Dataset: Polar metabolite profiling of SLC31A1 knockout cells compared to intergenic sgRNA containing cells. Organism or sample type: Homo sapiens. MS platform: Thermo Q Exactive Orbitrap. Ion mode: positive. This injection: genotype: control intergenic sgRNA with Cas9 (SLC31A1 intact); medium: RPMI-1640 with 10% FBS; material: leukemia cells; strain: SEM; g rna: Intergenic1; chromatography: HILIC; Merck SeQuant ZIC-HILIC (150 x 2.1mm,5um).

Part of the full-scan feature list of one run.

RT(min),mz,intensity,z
1.86,549.977,7.2e5,-
1.86,316.211,7.1e5,-
1.86,219.174,6.9e5,-
1.86,217.158,4.7e5,-
1.86,285.184,4.0e5,-
1.86,135.117,3.5e5,-
1.86,131.086,3.5e5,-
1.86,149.132,3.4e5,-
1.86,332.308,2.7e5,-
1.86,307.190,2.7e5,-
1.88,301.216,1.2e6,1
1.88,117.091,8.8e5,-
1.88,211.169,8.4e5,-
1.88,278.094,7.8e5,-
1.88,192.138,7.0e5,-
1.88,175.148,6.3e5,-
1.88,335.221,5.9e5,-
1.88,121.101,5.2e5,-
1.88,181.122,5.1e5,-
1.88,173.081,5.0e5,-
1.88,133.101,4.6e5,-
1.88,207.138,4.3e5,-
1.88,251.164,4.0e5,-
1.88,153.091,3.8e5,-
1.88,256.227,3.7e5,-
1.88,287.200,3.7e5,-
1.88,149.081,3.5e5,-
1.88,240.142,3.0e5,-
1.88,221.153,3.0e5,-
1.88,246.149,2.9e5,-
1.88,551.975,2.9e5,-
1.88,191.143,2.9e5,-
1.88,237.148,2.7e5,-
1.88,244.206,2.6e5,-
1.88,165.127,2.5e5,-
1.90,98.071,1.1e6,-
1.90,193.159,1.0e6,-
1.90,299.200,1.0e6,-
1.90,501.114,8.1e5,-
1.90,150.070,5.1e5,-
1.90,207.159,4.5e5,-
1.90,291.195,4.2e5,-
1.90,195.138,4.2e5,-
1.90,418.185,3.7e5,-
1.90,269.138,3.4e5,-
1.90,388.211,3.1e5,-
1.90,151.112,3.1e5,-
1.92,217.107,1.1e6,-
1.92,123.080,8.1e5,-
1.92,214.180,7.4e5,-
1.92,276.159,5.6e5,-
1.92,255.159,5.6e5,-
1.92,520.333,3.7e5,-
1.92,271.205,3.6e5,-
1.92,286.201,3.5e5,-
1.92,352.248,3.4e5,-
1.92,272.185,3.2e5,-
1.92,145.101,3.2e5,-
1.92,135.080,2.9e5,-
1.92,365.135,2.8e5,-
1.92,295.211,2.7e5,-
1.92,782.601,2.1e5,-
1.94,112.087,7.6e5,-
1.94,228.123,5.4e5,-
1.94,333.205,4.9e5,-
1.94,321.019,4.3e5,-
1.94,246.068,3.5e5,-
1.94,297.131,2.8e5,-
1.94,318.214,2.7e5,-
1.96,233.081,8.8e5,-
1.96,163.133,8.1e5,-
1.96,254.211,6.8e5,-
1.96,91.054,4.0e5,-
1.96,219.101,3.9e5,-
1.96,152.082,3.7e5,-
1.96,303.195,3.6e5,-
1.96,117.055,3.5e5,-
1.96,283.165,3.4e5,-
1.96,147.117,3.4e5,-
1.96,191.179,3.3e5,-
1.96,139.112,3.0e5,-
1.96,351.216,2.8e5,-
1.96,78.174,2.5e5,-
1.96,179.143,2.5e5,-
1.96,748.524,2.2e5,-
1.98,392.170,6.5e5,-
1.98,476.306,5.6e5,-
1.98,357.133,4.6e5,-
1.98,352.132,4.4e5,-
1.98,241.170,3.9e5,-
1.98,169.086,3.2e5,-
1.98,307.111,3.1e5,-
1.98,200.164,2.8e5,-
1.98,331.153,2.3e5,-
1.98,229.143,2.2e5,-
1.98,310.310,1.9e5,-
2.00,357.087,1.2e6,-
2.00,473.083,8.1e5,-
2.00,114.037,7.1e5,-
2.00,137.060,6.6e5,-
2.00,252.060,5.0e5,-
2.00,242.175,5.0e5,-
2.00,438.168,4.7e5,-
2.00,258.206,4.3e5,-
2.00,189.069,2.8e5,-
2.00,300.203,2.7e5,-
2.00,373.061,2.6e5,-
2.00,161.096,2.0e5,-
2.02,257.222,1.0e6,-
2.02,432.280,7.4e5,-
2.02,237.169,6.3e5,-
2.02,240.195,5.9e5,-
2.02,487.098,5.1e5,-
2.02,230.117,3.8e5,-
2.02,165.091,2.9e5,-
2.02,316.198,2.9e5,-
2.02,780.586,2.3e5,-
2.02,863.626,2.3e5,-
2.02,164.107,2.2e5,-
2.04,331.190,7.7e5,-
2.04,183.102,4.6e5,-
2.04,73.065,4.0e5,-
2.04,413.189,3.2e5,-
2.04,207.149,3.0e5,-
2.04,195.076,2.7e5,-
2.04,168.138,2.4e5,-
2.04,240.232,2.3e5,-
2.04,169.122,2.2e5,-
2.06,184.052,8.0e5,-
2.06,181.159,6.2e5,-
2.06,309.126,5.1e5,-
2.06,109.101,4.0e5,-
2.06,180.102,3.9e5,-
2.06,341.138,3.9e5,-
2.06,254.087,2.6e5,-
2.06,341.998,2.3e5,-
2.06,267.180,2.0e5,-
2.08,388.253,1.1e6,1
2.08,343.295,8.0e5,1
2.08,163.148,7.0e5,-
2.08,375.143,3.6e5,-
2.08,225.196,3.0e5,-
2.08,243.206,2.7e5,-
2.08,138.128,2.5e5,-
2.08,474.086,2.4e5,-
2.08,199.169,2.2e5,-
2.08,208.112,2.2e5,-
2.08,122.096,1.9e5,-
2.08,336.253,1.8e5,-
2.08,367.147,1.6e5,-
2.10,193.143,1.0e6,-
2.10,208.170,9.3e5,-
2.10,266.172,8.7e5,-
2.10,395.994,5.0e5,-
2.10,277.179,4.3e5,-
2.10,227.164,3.8e5,-
2.10,491.040,3.5e5,-
2.10,124.112,2.9e5,-
2.10,413.021,2.8e5,-
2.10,297.184,2.5e5,-
2.11,327.201,5.9e5,-
2.11,206.092,5.4e5,-
2.11,266.222,2.9e5,-
2.11,223.154,2.3e5,-
2.11,260.185,2.2e5,-
2.11,664.456,2.0e5,-
2.11,128.082,1.9e5,-
2.13,165.031,6.4e5,-
2.13,156.138,3.3e5,-
2.13,371.315,2.0e5,-
2.13,367.209,1.9e5,-
2.13,186.032,1.6e5,-
2.15,251.175,4.8e5,-
2.15,253.164,3.4e5,-
2.15,327.982,2.3e5,-
2.15,154.123,2.2e5,-
2.15,205.086,1.7e5,-
2.15,401.188,1.6e5,-
2.17,179.070,1.9e5,-
2.17,244.154,1.7e5,-
2.19,299.076,5.0e5,-
2.19,184.170,4.7e5,-
2.19,166.159,4.1e5,-
2.19,233.124,3.6e5,-
2.19,190.119,3.5e5,-
2.19,263.081,3.2e5,-
2.19,237.159,3.2e5,-
2.19,194.154,2.7e5,-
2.19,156.081,2.6e5,-
2.19,450.269,2.6e5,-
2.19,346.258,2.2e5,-
2.19,281.149,1.9e5,-
2.21,516.008,8.0e5,1
2.21,310.248,5.4e5,-
2.21,296.233,2.2e5,-
2.21,253.104,2.2e5,-
2.21,168.102,2.0e5,-
2.21,198.112,1.8e5,-
2.21,351.215,1.8e5,-
2.21,731.604,1.7e5,-
